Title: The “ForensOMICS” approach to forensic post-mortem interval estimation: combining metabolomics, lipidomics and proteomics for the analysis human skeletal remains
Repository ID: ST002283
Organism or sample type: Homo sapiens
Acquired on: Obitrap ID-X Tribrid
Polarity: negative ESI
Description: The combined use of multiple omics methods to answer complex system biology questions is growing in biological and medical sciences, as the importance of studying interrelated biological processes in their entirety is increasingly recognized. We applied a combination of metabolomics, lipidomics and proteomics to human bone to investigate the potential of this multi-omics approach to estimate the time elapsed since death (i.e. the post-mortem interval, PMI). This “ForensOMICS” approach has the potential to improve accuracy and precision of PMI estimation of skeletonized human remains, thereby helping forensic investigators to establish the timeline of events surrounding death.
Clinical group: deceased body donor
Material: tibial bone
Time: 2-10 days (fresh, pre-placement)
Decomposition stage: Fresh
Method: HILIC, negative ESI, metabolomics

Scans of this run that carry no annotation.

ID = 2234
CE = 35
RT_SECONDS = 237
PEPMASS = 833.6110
mass/charge	Abundance
89.041	6
112.985	7
155.106	10
255.231	13
281.247	13
295.227	10
307.822	12
568.858	13
569.367	14
647.104	11
787.446	21
833.610	100

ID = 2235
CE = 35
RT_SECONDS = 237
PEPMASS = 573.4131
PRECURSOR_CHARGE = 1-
mass/charge	Abundance
210.043	14
292.987	12
450.186	13
482.478	14
527.337	16
573.414	100

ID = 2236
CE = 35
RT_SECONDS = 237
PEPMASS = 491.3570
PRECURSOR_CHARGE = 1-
mass/charge	Abundance
92.087	68
100.933	100
115.920	72
158.975	75
165.984	60
186.222	67
278.135	69
369.271	69

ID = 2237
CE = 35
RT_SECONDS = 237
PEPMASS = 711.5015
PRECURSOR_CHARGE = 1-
mass/charge	Abundance
144.138	100
316.904	86
421.402	84
613.339	97

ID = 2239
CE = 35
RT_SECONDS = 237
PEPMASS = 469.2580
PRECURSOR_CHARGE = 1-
mass/charge	Abundance
67.928	26
92.112	29
117.101	25
173.982	26
215.276	26
315.348	31
333.072	90
423.122	100
458.712	31

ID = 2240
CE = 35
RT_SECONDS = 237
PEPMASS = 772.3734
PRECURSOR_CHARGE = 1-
mass/charge	Abundance
93.131	13
96.967	12
100.933	61
115.920	37
117.977	14
126.832	14
158.975	100
234.215	21
361.056	25
462.284	48
468.825	24
594.381	82
604.756	31
726.474	44

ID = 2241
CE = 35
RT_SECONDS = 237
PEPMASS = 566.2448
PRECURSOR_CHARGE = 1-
mass/charge	Abundance
100.933	100
115.920	52
158.974	98
193.973	11
232.885	11
347.337	11
441.325	10
501.100	13

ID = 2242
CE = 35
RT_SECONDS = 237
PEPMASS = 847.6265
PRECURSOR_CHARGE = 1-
mass/charge	Abundance
110.983	5
268.790	8
281.246	14
292.769	8
314.724	7
405.051	8
501.830	7
507.228	7
513.243	8
730.129	9
847.625	100

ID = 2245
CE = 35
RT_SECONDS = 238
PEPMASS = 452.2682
mass/charge	Abundance
105.104	100
123.891	69
142.114	76
415.870	79

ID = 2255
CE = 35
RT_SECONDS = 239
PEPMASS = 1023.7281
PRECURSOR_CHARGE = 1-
mass/charge	Abundance
113.893	46
135.083	51
150.093	61
156.047	58
156.937	51
167.200	55
185.810	72
281.247	100
281.911	62
362.982	68
375.177	73
525.995	77
599.523	76
663.267	91

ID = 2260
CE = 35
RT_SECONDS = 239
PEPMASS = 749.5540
mass/charge	Abundance
97.065	6
113.110	7
125.096	13
143.079	7
197.031	8
199.947	9
255.233	11
360.977	10
367.199	10
609.363	13
749.554	100

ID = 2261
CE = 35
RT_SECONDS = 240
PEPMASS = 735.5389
mass/charge	Abundance
95.054	15
99.008	30
111.081	31
120.148	18
162.134	20
175.211	20
269.236	23
281.246	22
282.728	24
472.056	24
494.347	24
673.995	25
735.539	100

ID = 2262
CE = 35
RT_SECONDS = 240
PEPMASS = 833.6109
mass/charge	Abundance
90.052	7
97.891	7
127.113	11
127.147	11
128.130	10
225.112	14
231.110	14
249.973	15
295.226	21
397.458	18
431.785	14
722.512	18
820.511	15
833.611	100

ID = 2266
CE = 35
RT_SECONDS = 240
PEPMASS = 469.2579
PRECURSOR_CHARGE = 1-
mass/charge	Abundance
67.937	26
122.845	24
150.903	29
172.182	22
333.071	100
390.834	24
423.121	37

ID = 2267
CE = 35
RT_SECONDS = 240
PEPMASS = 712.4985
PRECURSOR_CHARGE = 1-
mass/charge	Abundance
82.286	9
85.473	6
94.240	7
110.361	7
120.810	8
131.280	7
135.576	8
173.407	100
215.552	7
310.823	7
639.040	7

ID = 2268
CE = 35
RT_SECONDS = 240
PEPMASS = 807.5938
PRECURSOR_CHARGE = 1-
mass/charge	Abundance
100.933	27
115.920	14
132.956	17
133.887	15
158.974	17
162.125	14
195.119	13
338.924	19
392.317	22
529.020	23
628.735	22
629.523	25
761.420	30
807.595	100

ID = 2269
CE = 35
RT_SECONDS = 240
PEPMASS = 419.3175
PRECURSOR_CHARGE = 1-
mass/charge	Abundance
89.024	100
148.956	30
317.762	14
357.281	26
385.295	13

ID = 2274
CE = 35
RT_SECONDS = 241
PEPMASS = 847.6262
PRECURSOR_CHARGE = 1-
mass/charge	Abundance
109.104	7
136.859	8
167.106	15
281.246	15
309.166	12
454.027	11
475.126	12
485.824	11
847.625	100

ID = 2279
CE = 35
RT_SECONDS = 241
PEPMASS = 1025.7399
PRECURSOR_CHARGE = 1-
mass/charge	Abundance
108.947	47
112.026	54
128.158	54
144.905	62
163.861	68
167.846	68
207.118	77
216.184	73
281.245	100
607.184	96
668.942	100
694.944	90
838.164	89

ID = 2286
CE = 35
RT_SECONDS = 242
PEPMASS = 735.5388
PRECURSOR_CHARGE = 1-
mass/charge	Abundance
111.081	92
147.878	33
173.081	60
216.917	39
229.107	48
247.116	53
255.231	100
269.211	71
485.344	53
531.795	46
708.559	40

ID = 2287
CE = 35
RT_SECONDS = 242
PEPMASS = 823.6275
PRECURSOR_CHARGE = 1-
mass/charge	Abundance
97.914	7
100.933	9
109.999	6
158.974	16
219.786	13
265.115	10
265.898	10
315.251	13
384.137	11
482.427	11
723.426	14
723.494	12
823.624	100

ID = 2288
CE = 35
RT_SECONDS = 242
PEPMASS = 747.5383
mass/charge	Abundance
90.105	34
94.122	29
160.167	59
255.311	56
257.969	53
269.185	55
436.220	64
554.443	57
591.402	60
747.535	100

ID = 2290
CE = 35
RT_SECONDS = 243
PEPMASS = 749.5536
mass/charge	Abundance
97.065	7
103.969	8
125.097	26
138.937	9
235.000	12
255.231	16
267.196	11
295.227	18
356.721	12
392.178	12
471.331	19
749.554	100

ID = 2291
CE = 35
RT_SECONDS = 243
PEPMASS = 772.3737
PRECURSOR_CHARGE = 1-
mass/charge	Abundance
97.120	17
100.933	77
112.016	19
115.920	44
127.010	19
158.975	72
173.804	24
208.238	25
221.845	25
462.284	100
594.380	68
597.525	35
666.996	30
723.495	33

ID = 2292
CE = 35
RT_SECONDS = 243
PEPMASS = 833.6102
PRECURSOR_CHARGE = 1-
mass/charge	Abundance
94.948	11
140.166	16
209.208	17
221.281	19
295.226	34
379.174	22
833.611	100

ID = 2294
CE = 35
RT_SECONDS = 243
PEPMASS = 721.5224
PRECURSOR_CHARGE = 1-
mass/charge	Abundance
144.012	29
153.916	32
209.775	33
351.310	35
379.748	29
458.083	31
480.968	31
509.706	35
546.770	29
619.230	35
721.528	100

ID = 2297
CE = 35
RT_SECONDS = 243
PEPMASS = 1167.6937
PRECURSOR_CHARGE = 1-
mass/charge	Abundance
131.854	9
133.869	10
190.192	12
237.127	13
268.285	12
298.887	15
342.320	11
714.303	13
752.946	14
1167.693	100

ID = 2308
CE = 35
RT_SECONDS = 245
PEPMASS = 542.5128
mass/charge	Abundance
162.905	94
306.146	90
357.781	88
430.158	100

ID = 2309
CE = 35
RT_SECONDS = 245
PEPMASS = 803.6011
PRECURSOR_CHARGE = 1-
mass/charge	Abundance
87.862	9
102.989	8
125.096	16
173.986	15
189.065	14
217.073	14
413.002	20
803.599	100

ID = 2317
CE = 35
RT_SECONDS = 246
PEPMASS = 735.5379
mass/charge	Abundance
102.007	17
102.870	19
105.142	20
139.833	22
198.990	28
210.146	25
303.971	31
306.110	30
578.139	32
735.537	100

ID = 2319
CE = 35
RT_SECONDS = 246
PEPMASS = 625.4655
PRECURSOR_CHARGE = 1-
mass/charge	Abundance
97.995	48
125.097	98
158.975	57
172.058	49
199.170	83
221.153	61
228.014	54
236.104	69
315.061	100
386.807	49
401.051	51
443.298	100
447.159	81
503.573	49

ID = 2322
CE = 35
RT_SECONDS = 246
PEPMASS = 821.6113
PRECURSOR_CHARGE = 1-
mass/charge	Abundance
103.038	6
125.096	22
143.841	9
146.823	7
187.096	14
281.248	18
312.097	10
557.368	12
602.173	11
821.611	100

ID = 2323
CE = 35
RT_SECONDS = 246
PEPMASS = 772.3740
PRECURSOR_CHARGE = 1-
mass/charge	Abundance
100.933	67
115.920	55
158.974	100
182.980	19
240.859	21
314.204	22
316.662	25
330.785	25
386.215	25
407.694	22
462.283	54
594.381	72
699.630	23
726.475	45

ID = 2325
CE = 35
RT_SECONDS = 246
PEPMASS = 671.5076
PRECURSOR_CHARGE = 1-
mass/charge	Abundance
90.986	51
125.096	80
163.122	53
187.096	49
199.170	90
286.063	51
407.117	54
505.154	55
537.953	59
558.848	62
625.466	100

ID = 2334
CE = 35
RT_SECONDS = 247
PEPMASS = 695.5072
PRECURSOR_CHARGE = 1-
mass/charge	Abundance
99.082	10
129.948	10
173.400	48
173.410	100
201.656	12
209.611	12
223.310	11
232.552	13
312.628	14
350.690	12

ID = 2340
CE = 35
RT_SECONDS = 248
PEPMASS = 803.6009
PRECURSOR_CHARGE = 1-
mass/charge	Abundance
92.119	14
97.012	18
99.097	21
102.141	22
110.863	22
124.921	24
125.096	34
147.880	28
437.701	39
556.883	32
558.829	30
803.601	100

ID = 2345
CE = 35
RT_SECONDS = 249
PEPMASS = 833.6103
mass/charge	Abundance
173.836	18
174.096	15
212.020	20
225.112	24
265.781	24
278.941	19
345.175	22
414.303	23
493.303	18
806.005	22
833.611	100

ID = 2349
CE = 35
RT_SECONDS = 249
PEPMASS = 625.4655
mass/charge	Abundance
100.933	70
105.140	45
115.920	48
125.096	49
137.946	35
149.101	37
191.151	37
236.104	43
289.344	39
293.908	37
315.061	69
447.158	100
547.715	45
601.891	45

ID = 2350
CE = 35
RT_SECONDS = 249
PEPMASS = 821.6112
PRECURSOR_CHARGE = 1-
mass/charge	Abundance
125.096	27
165.916	13
170.152	12
255.232	19
281.247	19
295.226	23
397.768	15
523.717	16
531.424	13
535.297	15
681.954	16
761.549	42
775.572	38
821.610	100

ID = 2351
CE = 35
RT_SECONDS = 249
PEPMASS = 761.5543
mass/charge	Abundance
85.909	10
94.865	12
111.081	19
112.985	18
113.848	18
140.963	20
141.167	19
184.996	20
441.350	28
575.945	27
667.797	28
761.553	100

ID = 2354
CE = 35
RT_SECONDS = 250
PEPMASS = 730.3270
mass/charge	Abundance
92.024	17
100.933	42
115.920	21
155.836	16
158.976	52
211.784	18
214.952	17
352.687	17
462.287	91
513.923	15
552.337	61
594.385	48
617.648	15
684.436	100

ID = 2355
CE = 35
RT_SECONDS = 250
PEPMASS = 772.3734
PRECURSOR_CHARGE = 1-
mass/charge	Abundance
99.019	13
100.933	70
114.981	12
115.920	54
129.880	15
158.974	68
331.821	24
359.012	22
395.684	20
462.284	52
594.380	100
726.475	63

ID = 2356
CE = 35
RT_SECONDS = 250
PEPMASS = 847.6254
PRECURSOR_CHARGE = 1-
mass/charge	Abundance
89.104	9
109.046	13
115.919	17
127.949	13
165.169	17
281.248	24
457.826	19
708.454	21
731.329	19
787.558	28
847.624	100

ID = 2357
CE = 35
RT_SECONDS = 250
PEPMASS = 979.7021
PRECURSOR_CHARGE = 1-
mass/charge	Abundance
100.933	55
129.130	66
186.893	67
241.954	87
544.077	95
660.178	86
682.148	92
799.690	89
824.297	88
834.765	95
867.101	93
900.205	100

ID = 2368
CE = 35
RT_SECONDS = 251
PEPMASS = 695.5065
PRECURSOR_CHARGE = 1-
mass/charge	Abundance
141.136	81
171.095	100
178.794	78
281.246	88
306.263	83
338.179	83
466.294	79

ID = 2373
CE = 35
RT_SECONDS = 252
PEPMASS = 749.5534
mass/charge	Abundance
97.065	17
125.096	40
158.114	11
187.096	21
202.820	11
255.231	17
346.687	12
499.362	23
529.402	12
584.869	11
587.839	12
638.843	12
665.360	15
749.553	100

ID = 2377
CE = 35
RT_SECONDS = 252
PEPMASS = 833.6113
mass/charge	Abundance
97.072	8
97.963	6
132.145	10
136.863	14
160.101	10
198.130	10
247.174	12
255.231	21
272.100	12
354.042	13
430.673	15
460.409	14
732.978	14
833.610	100

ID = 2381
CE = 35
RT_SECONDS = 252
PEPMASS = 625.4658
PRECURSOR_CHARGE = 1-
mass/charge	Abundance
100.933	47
122.834	39
125.096	88
143.107	39
148.956	46
221.153	39
254.194	39
267.782	45
293.176	40
315.062	61
447.158	100
474.971	41
579.254	79
585.553	40

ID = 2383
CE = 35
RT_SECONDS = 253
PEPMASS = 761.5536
mass/charge	Abundance
111.081	36
123.041	39
144.150	45
145.041	48
149.820	43
178.846	47
198.018	46
374.413	53
409.192	55
444.154	54
561.817	58
624.421	50
656.015	65
761.556	100

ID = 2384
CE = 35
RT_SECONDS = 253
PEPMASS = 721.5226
mass/charge	Abundance
134.880	61
248.089	59
259.141	44
268.769	48
284.274	45
456.285	52
578.638	52
655.446	51
721.526	100

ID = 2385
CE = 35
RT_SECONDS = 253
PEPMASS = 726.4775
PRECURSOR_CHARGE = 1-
mass/charge	Abundance
112.986	100
206.869	26
532.879	29
581.534	26

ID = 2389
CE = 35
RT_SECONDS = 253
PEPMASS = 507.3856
mass/charge	Abundance
72.050	4
119.135	5
131.101	4
262.100	4
273.750	4
273.857	4
296.824	4
303.199	4
379.228	6
434.063	4
461.333	13
470.059	5
474.889	4
507.386	100

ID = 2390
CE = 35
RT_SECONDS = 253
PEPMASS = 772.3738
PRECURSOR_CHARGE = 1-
mass/charge	Abundance
100.933	79
113.097	16
115.920	44
121.020	17
158.974	98
171.826	17
186.155	19
246.958	19
353.224	23
425.359	28
462.284	33
563.740	22
594.381	100
726.478	36

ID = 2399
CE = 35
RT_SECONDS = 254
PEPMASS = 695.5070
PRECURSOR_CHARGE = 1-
mass/charge	Abundance
264.893	100
311.223	96
326.023	97
374.002	98

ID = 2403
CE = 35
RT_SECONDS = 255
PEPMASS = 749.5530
mass/charge	Abundance
97.065	13
113.024	17
125.096	22
255.231	31
267.195	15
281.246	15
326.168	12
329.753	13
354.308	12
471.327	14
511.327	13
550.530	13
689.520	38
749.553	100

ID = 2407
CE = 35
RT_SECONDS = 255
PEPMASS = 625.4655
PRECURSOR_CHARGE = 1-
mass/charge	Abundance
87.915	34
100.933	35
125.096	62
158.975	100
174.956	38
191.936	51
293.173	40
443.523	36
447.159	83
519.500	37
531.470	42
603.382	41

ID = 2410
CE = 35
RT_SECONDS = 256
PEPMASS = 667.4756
mass/charge	Abundance
80.247	13
86.581	13
96.233	15
119.021	13
147.276	14
147.283	20
147.293	17
147.301	28
147.310	65
147.320	35
147.328	27
173.403	100
393.782	16
569.106	16

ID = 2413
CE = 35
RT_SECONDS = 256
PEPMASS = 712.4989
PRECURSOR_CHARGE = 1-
mass/charge	Abundance
96.942	94
171.832	80
303.281	91
305.674	100
570.444	97
674.606	88

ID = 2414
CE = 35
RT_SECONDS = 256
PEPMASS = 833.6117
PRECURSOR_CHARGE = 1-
mass/charge	Abundance
88.076	10
250.105	19
302.763	20
369.054	25
407.378	21
584.185	23
628.554	22
833.611	100

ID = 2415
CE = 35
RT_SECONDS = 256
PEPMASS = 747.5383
mass/charge	Abundance
97.065	21
121.984	26
163.212	30
163.906	29
164.212	32
220.775	39
364.069	41
747.534	100

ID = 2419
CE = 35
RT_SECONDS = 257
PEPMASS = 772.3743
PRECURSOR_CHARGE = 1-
mass/charge	Abundance
100.933	64
115.920	38
158.974	100
174.170	16
181.836	16
202.760	18
204.232	19
287.728	20
412.389	18
462.284	44
594.379	60
633.885	19
726.477	45
735.595	18

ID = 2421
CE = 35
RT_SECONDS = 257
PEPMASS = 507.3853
mass/charge	Abundance
106.907	4
122.950	4
339.764	4
461.333	19
507.386	100

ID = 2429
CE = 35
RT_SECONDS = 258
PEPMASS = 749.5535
mass/charge	Abundance
97.065	8
109.026	9
113.024	20
125.096	28
129.979	10
187.096	12
211.221	12
255.231	16
281.248	15
283.280	13
403.804	13
499.361	20
749.553	100

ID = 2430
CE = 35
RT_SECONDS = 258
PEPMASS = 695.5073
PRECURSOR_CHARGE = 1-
mass/charge	Abundance
169.140	93
228.073	83
296.222	100
306.371	84
628.259	86

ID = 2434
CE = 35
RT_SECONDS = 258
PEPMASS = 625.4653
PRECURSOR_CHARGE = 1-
mass/charge	Abundance
105.094	58
158.975	99
277.956	78
435.310	78
447.157	100
479.849	64

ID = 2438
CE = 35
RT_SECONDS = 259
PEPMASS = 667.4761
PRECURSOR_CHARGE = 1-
mass/charge	Abundance
148.935	78
174.218	97
202.970	79
345.727	100
543.387	94

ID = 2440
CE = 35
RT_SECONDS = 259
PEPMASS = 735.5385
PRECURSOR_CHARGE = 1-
mass/charge	Abundance
179.107	15
186.955	12
189.815	12
197.117	20
199.169	14
255.231	24
281.332	13
363.769	14
497.309	14
581.189	14
582.606	12
729.154	14
733.534	15
735.538	100

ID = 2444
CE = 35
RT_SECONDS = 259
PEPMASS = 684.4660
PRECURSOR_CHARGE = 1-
mass/charge	Abundance
86.985	27
89.012	28
112.985	97
148.851	28
218.978	31
245.079	27
258.258	32
305.875	29
373.801	33
481.519	31
506.319	100
578.848	37
638.416	34

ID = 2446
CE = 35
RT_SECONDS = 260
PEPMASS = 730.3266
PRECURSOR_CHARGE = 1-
mass/charge	Abundance
100.934	53
101.913	16
115.921	24
135.881	15
140.936	16
158.975	37
172.834	21
299.249	16
398.002	16
462.288	94
527.510	17
552.338	56
594.386	54
684.436	100

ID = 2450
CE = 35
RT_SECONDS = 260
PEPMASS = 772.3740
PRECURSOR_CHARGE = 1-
mass/charge	Abundance
91.996	16
100.933	94
115.920	76
145.020	22
154.012	27
154.056	26
158.974	100
212.158	36
216.950	26
253.238	32
302.172	30
462.285	63
594.379	63
726.476	38

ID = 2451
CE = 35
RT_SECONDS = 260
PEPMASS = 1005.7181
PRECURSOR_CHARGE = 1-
mass/charge	Abundance
100.996	49
128.128	64
140.008	65
145.102	76
146.986	68
172.823	76
302.128	100
469.058	98

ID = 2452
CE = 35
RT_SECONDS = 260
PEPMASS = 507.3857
mass/charge	Abundance
186.841	5
203.037	4
213.118	4
367.868	4
386.358	4
461.332	10
507.386	100

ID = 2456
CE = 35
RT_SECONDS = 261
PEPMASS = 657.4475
mass/charge	Abundance
112.985	98
185.857	84
223.129	73
252.161	90
306.163	100
548.892	84

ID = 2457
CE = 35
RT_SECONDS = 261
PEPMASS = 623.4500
mass/charge	Abundance
100.933	93
153.869	81
213.959	87
405.136	93
431.670	100
504.138	100
531.912	93

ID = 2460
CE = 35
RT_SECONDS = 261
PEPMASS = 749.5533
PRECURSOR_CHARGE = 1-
mass/charge	Abundance
113.024	21
125.096	26
131.968	15
189.218	19
196.854	18
225.029	20
255.231	46
267.196	28
278.099	20
291.222	20
292.044	22
385.454	20
607.923	22
749.553	100

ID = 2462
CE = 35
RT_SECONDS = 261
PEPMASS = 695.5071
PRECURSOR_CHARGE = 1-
mass/charge	Abundance
107.976	69
213.887	73
223.127	75
319.718	74
456.192	86
559.154	89
559.639	84
608.468	100
617.589	77

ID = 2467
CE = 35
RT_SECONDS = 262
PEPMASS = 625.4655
mass/charge	Abundance
100.933	56
124.876	56
132.072	52
146.183	55
158.975	90
172.139	58
315.060	100
579.255	75

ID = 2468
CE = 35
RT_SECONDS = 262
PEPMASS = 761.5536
mass/charge	Abundance
86.015	6
88.054	7
102.902	9
111.081	10
145.960	12
179.106	13
180.929	12
187.988	12
234.910	13
258.020	13
297.688	13
453.663	13
761.554	100

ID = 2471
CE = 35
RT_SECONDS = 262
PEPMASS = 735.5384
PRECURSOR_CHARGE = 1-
mass/charge	Abundance
104.872	12
113.971	11
162.939	12
188.066	16
197.116	16
255.231	34
291.204	17
478.323	17
735.537	100

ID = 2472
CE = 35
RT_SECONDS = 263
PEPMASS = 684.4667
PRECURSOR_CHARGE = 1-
mass/charge	Abundance
92.906	29
100.933	51
108.922	31
112.985	100
114.949	27
164.097	31
166.808	36
179.041	32
238.973	31
292.941	38
311.389	35
506.323	73
547.944	31
638.415	64

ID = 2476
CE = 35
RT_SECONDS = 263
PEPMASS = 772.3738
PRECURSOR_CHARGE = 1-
mass/charge	Abundance
91.031	15
92.000	15
100.933	100
101.941	15
105.084	22
115.920	43
158.974	83
169.936	26
217.206	28
255.307	27
327.360	26
462.284	60
594.381	95
726.477	54

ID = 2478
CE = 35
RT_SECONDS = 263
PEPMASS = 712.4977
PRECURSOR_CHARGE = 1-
mass/charge	Abundance
81.149	12
102.548	11
147.253	12
147.287	14
147.297	20
147.304	33
147.315	51
147.323	17
147.332	16
173.405	100
184.191	14
191.538	10
494.316	12
647.850	13

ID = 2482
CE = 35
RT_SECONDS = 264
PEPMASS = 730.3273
mass/charge	Abundance
85.098	18
100.934	69
115.921	24
158.976	68
186.827	17
267.110	19
293.921	19
377.407	16
426.436	22
462.288	98
552.337	72
594.385	82
684.435	100

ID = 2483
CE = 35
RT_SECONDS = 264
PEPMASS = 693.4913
mass/charge	Abundance
194.804	75
217.857	73
388.451	77
478.193	76
629.525	100
638.442	73
647.531	81

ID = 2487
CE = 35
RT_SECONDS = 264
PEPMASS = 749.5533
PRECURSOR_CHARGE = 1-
mass/charge	Abundance
106.048	44
125.096	82
136.901	57
146.060	51
153.115	53
165.985	49
218.120	61
259.235	72
267.195	91
275.874	70
285.184	80
698.697	71
740.624	68
749.552	100

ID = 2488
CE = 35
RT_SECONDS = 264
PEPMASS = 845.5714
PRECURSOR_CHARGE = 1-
mass/charge	Abundance
114.035	16
124.017	19
136.912	21
175.796	25
295.227	37
426.804	26
450.489	27
498.939	28
607.087	29
659.932	29
678.766	28
778.588	66
786.560	100

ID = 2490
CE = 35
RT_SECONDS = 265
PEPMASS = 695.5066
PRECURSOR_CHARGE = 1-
mass/charge	Abundance
105.140	72
281.247	100
320.335	63
495.512	66

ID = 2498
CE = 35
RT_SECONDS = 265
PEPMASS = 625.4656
mass/charge	Abundance
100.933	82
125.096	64
158.975	100
201.978	48
236.106	68
247.300	42
255.231	50
281.062	45
539.460	52

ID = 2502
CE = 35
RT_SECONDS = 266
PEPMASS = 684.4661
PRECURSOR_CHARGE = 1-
mass/charge	Abundance
106.043	23
108.911	22
112.985	64
124.041	23
186.900	25
234.808	25
278.199	23
506.321	100
624.655	23
638.418	59

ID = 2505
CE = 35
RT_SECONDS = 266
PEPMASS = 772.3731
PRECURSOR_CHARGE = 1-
mass/charge	Abundance
100.933	62
115.920	65
158.974	100
228.193	25
245.201	26
276.971	24
309.810	24
458.008	31
462.284	70
475.465	30
582.500	27
594.380	78
726.476	36
758.306	30

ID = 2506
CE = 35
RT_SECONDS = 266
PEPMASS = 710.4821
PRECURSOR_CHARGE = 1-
mass/charge	Abundance
129.034	90
170.018	100
286.792	100
337.985	95
